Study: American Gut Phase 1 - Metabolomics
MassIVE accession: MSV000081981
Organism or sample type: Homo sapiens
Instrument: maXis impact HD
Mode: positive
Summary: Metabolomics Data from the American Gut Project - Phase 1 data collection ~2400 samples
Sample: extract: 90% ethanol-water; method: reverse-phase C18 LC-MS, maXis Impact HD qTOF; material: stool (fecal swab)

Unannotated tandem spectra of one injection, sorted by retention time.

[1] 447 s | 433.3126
98.9864 / 144
119.0105 / 83
145.1011 / 51
153.0648 / 68
156.9949 / 56
171.1373 / 63
172.9927 / 78
175.1507 / 75
184.2036 / 80
198.9933 / 71
201.1496 / 54
207.0551 / 46
207.9825 / 63
213.0168 / 88
222.1932 / 56
242.2011 / 58
245.1250 / 78
255.2337 / 1000
256.2365 / 185
283.2688 / 129
285.1640 / 58
374.2114 / 80

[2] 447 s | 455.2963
87.0462 / 84
100.9892 / 60
129.1239 / 87
144.1121 / 79
150.1462 / 135
160.9363 / 57
199.1720 / 79
200.1750 / 92
262.0545 / 46
283.2636 / 57
284.2682 / 65
309.1959 / 76
316.3106 / 92
395.7274 / 79
422.1556 / 49
427.6780 / 54
445.8176 / 79
453.3225 / 46
455.3004 / 1000

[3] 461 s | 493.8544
83.0868 / 31
89.0611 / 109
115.0783 / 35
117.0932 / 107
146.0920 / 31
159.1113 / 29
177.1137 / 44
210.1181 / 68
221.1412 / 55
282.7161 / 32
283.2646 / 1000
284.2688 / 70
313.3109 / 43
373.2162 / 29
373.7148 / 33
446.7891 / 46
477.3790 / 154
478.3823 / 56
479.3812 / 42
483.3912 / 31
483.8552 / 31
485.8340 / 38

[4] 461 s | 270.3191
97.1031 / 33
160.0162 / 36
231.1243 / 34
270.3168 / 1000

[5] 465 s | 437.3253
80.9737 / 8
87.0421 / 9
98.9852 / 272
109.0979 / 7
116.9948 / 33
177.1141 / 9
188.1502 / 8
241.1324 / 7
267.1851 / 16
284.1812 / 8
311.2872 / 16
312.2925 / 9
323.2991 / 8
369.2368 / 12
378.2802 / 8
390.7677 / 9
391.0091 / 11
421.3305 / 11
434.2270 / 15
435.2728 / 14
435.3138 / 14
437.3256 / 1000

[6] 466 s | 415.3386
87.0461 / 54
95.0872 / 60
121.1032 / 69
133.0909 / 52
147.1201 / 60
151.0964 / 44
159.1203 / 77
161.1305 / 58
173.1329 / 48
210.0836 / 54
237.1896 / 48
269.2416 / 48
278.2840 / 40
283.2784 / 81
286.2271 / 42
309.2219 / 71
309.2810 / 1000
310.2875 / 244
378.4063 / 48
397.2485 / 38
407.7512 / 83

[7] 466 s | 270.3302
81.0720 / 311
85.1017 / 1000
171.9253 / 270
218.1566 / 324
233.1530 / 432
253.1659 / 311

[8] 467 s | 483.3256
185.0595 / 29
480.5551 / 24
481.2812 / 37
481.3503 / 1000
483.3326 / 173

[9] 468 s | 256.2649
81.0695 / 66
82.0711 / 102
84.0822 / 108
85.1007 / 105
120.0784 / 72
173.1495 / 105
214.8789 / 134
256.2660 / 1000

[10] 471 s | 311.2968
87.0640 / 66
97.1029 / 132
125.1315 / 89
127.0745 / 202
148.1226 / 89
153.1229 / 86
169.0885 / 126
173.1331 / 99
200.2036 / 129
238.1131 / 96
240.1620 / 70
267.1387 / 53
270.2827 / 93
276.1065 / 96
293.2032 / 93
309.1250 / 56
309.2868 / 73
311.2941 / 1000

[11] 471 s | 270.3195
148.0895 / 22
175.1046 / 40
194.1306 / 46
270.3181 / 1000

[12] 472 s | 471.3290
89.0571 / 83
109.1039 / 62
133.0621 / 83
171.1385 / 122
195.1069 / 78
221.0290 / 65
227.2029 / 225
243.1461 / 62
289.2941 / 137
290.2930 / 73
307.3017 / 80
309.2793 / 57
324.3293 / 52
349.2940 / 65
409.3349 / 60
410.2302 / 54
454.3083 / 62
468.4404 / 70
469.3124 / 73
469.3491 / 1000
469.8226 / 78
471.3321 / 526

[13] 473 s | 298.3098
79.0555 / 72
97.1032 / 59
123.1185 / 68
130.1237 / 55
131.0718 / 46
163.0402 / 57
238.2501 / 39
241.8617 / 48
243.2159 / 68
256.2647 / 742
257.2677 / 231
258.2663 / 39
284.0313 / 48
296.2998 / 55
298.3137 / 1000

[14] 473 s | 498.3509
80.0539 / 21
87.0459 / 28
89.0607 / 191
133.0860 / 189
155.1003 / 58
175.0938 / 24
177.1124 / 92
221.1440 / 31
267.2723 / 47
268.2808 / 24
311.2957 / 1000
312.3000 / 212
313.3017 / 48
425.2986 / 23
495.3191 / 58
495.8261 / 36
496.3257 / 23
498.3490 / 91

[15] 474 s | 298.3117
84.0794 / 37
102.0943 / 61
117.9115 / 47
125.0997 / 35
144.9740 / 28
156.1048 / 26
159.1140 / 26
220.1241 / 22
238.2618 / 35
239.1213 / 28
256.2662 / 878
257.2678 / 220
279.2641 / 29
298.3139 / 1000

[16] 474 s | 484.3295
81.0699 / 41
85.1023 / 34
89.0598 / 181
97.1038 / 32
133.0870 / 95
144.0770 / 59
155.1006 / 39
166.0917 / 75
171.0679 / 39
171.1394 / 52
221.1424 / 60
227.1368 / 38
227.2009 / 90
251.1485 / 49
254.1470 / 43
267.2740 / 89
311.2969 / 1000
312.2982 / 219
351.8001 / 40
421.2480 / 41
481.2718 / 69
482.2743 / 47

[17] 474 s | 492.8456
87.0449 / 34
89.0604 / 104
95.0871 / 25
131.0710 / 32
133.0871 / 197
134.0904 / 23
171.1408 / 41
177.1142 / 101
199.1703 / 23
221.1354 / 24
227.2004 / 47
267.2701 / 20
283.2674 / 20
297.2805 / 47
311.2963 / 1000
312.2655 / 21
312.2991 / 170

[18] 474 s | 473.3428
80.0578 / 26
85.1018 / 23
87.0437 / 22
89.0611 / 204
90.0638 / 21
95.0879 / 25
131.0715 / 38
133.0868 / 244
134.0880 / 24
155.1001 / 34
171.1400 / 107
175.0977 / 35
177.1143 / 151
199.1344 / 23
221.1374 / 66
227.2005 / 84
283.2657 / 36
311.2967 / 1000
312.2973 / 313
313.3034 / 33
353.2217 / 21
470.3567 / 23

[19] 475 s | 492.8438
81.0695 / 34
89.0602 / 169
95.0867 / 36
133.0868 / 175
155.0988 / 22
175.0995 / 24
177.1140 / 133
221.1430 / 39
227.2030 / 33
267.2721 / 35
311.2958 / 1000
312.3002 / 192
492.8477 / 25

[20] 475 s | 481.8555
89.0596 / 107
95.0856 / 46
123.1210 / 25
133.0873 / 124
171.1395 / 95
175.1018 / 57
177.1145 / 34
221.1396 / 28
239.1489 / 25
267.2639 / 54
268.2736 / 31
311.2299 / 26
311.2959 / 1000
312.2989 / 199
333.1794 / 22
421.6554 / 20
463.3970 / 48
464.4023 / 31
480.2934 / 34

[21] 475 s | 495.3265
89.0599 / 154
133.0872 / 192
134.0925 / 21
155.1003 / 32
177.1136 / 136
221.1416 / 54
267.2707 / 39
311.2954 / 1000
312.2982 / 195
495.3237 / 804

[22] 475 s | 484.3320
83.0878 / 36
85.1023 / 45
89.0609 / 76
97.1001 / 32
133.0867 / 78
134.0871 / 25
147.1209 / 25
171.1388 / 23
177.1116 / 33
192.0445 / 21
199.2517 / 21
221.1371 / 50
227.2022 / 33
232.1331 / 35
267.2663 / 63
311.2952 / 1000
312.2984 / 274
313.2966 / 38
321.2453 / 23
377.2230 / 25
465.4141 / 21
481.3067 / 38

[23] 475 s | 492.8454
85.1021 / 28
89.0592 / 127
95.0840 / 21
109.1027 / 23
133.0875 / 178
134.0919 / 21
155.1022 / 21
171.1398 / 33
177.1136 / 130
210.1223 / 22
227.2021 / 28
267.2693 / 45
268.2798 / 27
297.2772 / 21
311.2955 / 1000
312.3001 / 253
485.3412 / 20

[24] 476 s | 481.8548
81.0340 / 21
89.0597 / 129
90.0665 / 23
109.1003 / 33
123.1173 / 28
133.0872 / 110
137.1345 / 22
177.1163 / 28
188.1046 / 42
221.1403 / 40
239.1457 / 21
243.1550 / 33
267.2649 / 55
311.2504 / 61
311.2959 / 1000
312.2970 / 202
321.2523 / 22
437.2461 / 29
463.3964 / 80
464.4218 / 25
465.4177 / 26
480.2954 / 45

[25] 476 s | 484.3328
81.0713 / 26
83.0862 / 33
89.0602 / 52
95.0866 / 20
97.1018 / 24
133.0866 / 30
144.0802 / 29
177.1142 / 44
188.1068 / 40
232.1385 / 31
267.2702 / 89
311.2953 / 1000
312.2981 / 242
313.3022 / 51
340.2155 / 22
464.4003 / 37
481.3392 / 28

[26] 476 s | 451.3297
81.0730 / 36
87.0429 / 30
89.0608 / 218
97.1062 / 23
98.9869 / 34
123.1229 / 25
133.0877 / 297
134.0883 / 25
151.1476 / 30
171.1376 / 117
175.0980 / 55
177.1121 / 178
178.1188 / 30
221.1389 / 26
227.2031 / 119
228.2046 / 32
263.1318 / 23
267.2722 / 86
284.2755 / 24
311.2961 / 1000
312.3014 / 237
394.4614 / 28

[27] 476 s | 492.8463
81.0719 / 33
89.0590 / 170
95.0878 / 36
97.1007 / 30
102.0724 / 41
113.0543 / 23
131.0739 / 35
133.0873 / 146
175.0988 / 22
177.1126 / 76
267.2725 / 74
268.2733 / 34
297.2803 / 30
311.2945 / 1000
312.2995 / 220
313.3042 / 57
377.2136 / 24
388.7873 / 23
405.6898 / 24
459.2223 / 23
484.8396 / 23
491.2811 / 31

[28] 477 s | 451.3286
80.0561 / 26
83.0863 / 27
89.0609 / 300
95.0870 / 22
111.1173 / 23
133.0877 / 264
134.0902 / 34
155.1021 / 44
171.1400 / 58
175.0987 / 35
177.1131 / 146
221.1371 / 57
227.2035 / 70
265.1607 / 21
267.2667 / 48
311.2956 / 1000
312.2986 / 220
313.3003 / 36

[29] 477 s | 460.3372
89.0588 / 64
100.1199 / 70
109.1028 / 57
133.0884 / 320
134.0913 / 64
144.0809 / 46
147.0693 / 57
166.0983 / 61
171.1326 / 72
177.1144 / 64
241.1713 / 49
265.1638 / 58
267.2674 / 113
282.9510 / 65
283.2680 / 48
311.2939 / 1000
312.3049 / 390
313.3045 / 88
321.2420 / 49
355.3274 / 51
413.6754 / 48
458.7951 / 55

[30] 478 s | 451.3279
89.0595 / 337
98.9856 / 63
133.0878 / 308
137.1323 / 37
159.1018 / 33
171.1375 / 72
172.1464 / 38
174.0779 / 32
177.1124 / 149
183.1782 / 52
199.1369 / 50
221.1386 / 87
227.2032 / 78
249.2601 / 61
268.2730 / 37
311.2942 / 1000
312.3032 / 176
313.3112 / 33
353.2201 / 32
448.2894 / 29
448.7882 / 30
449.2966 / 49
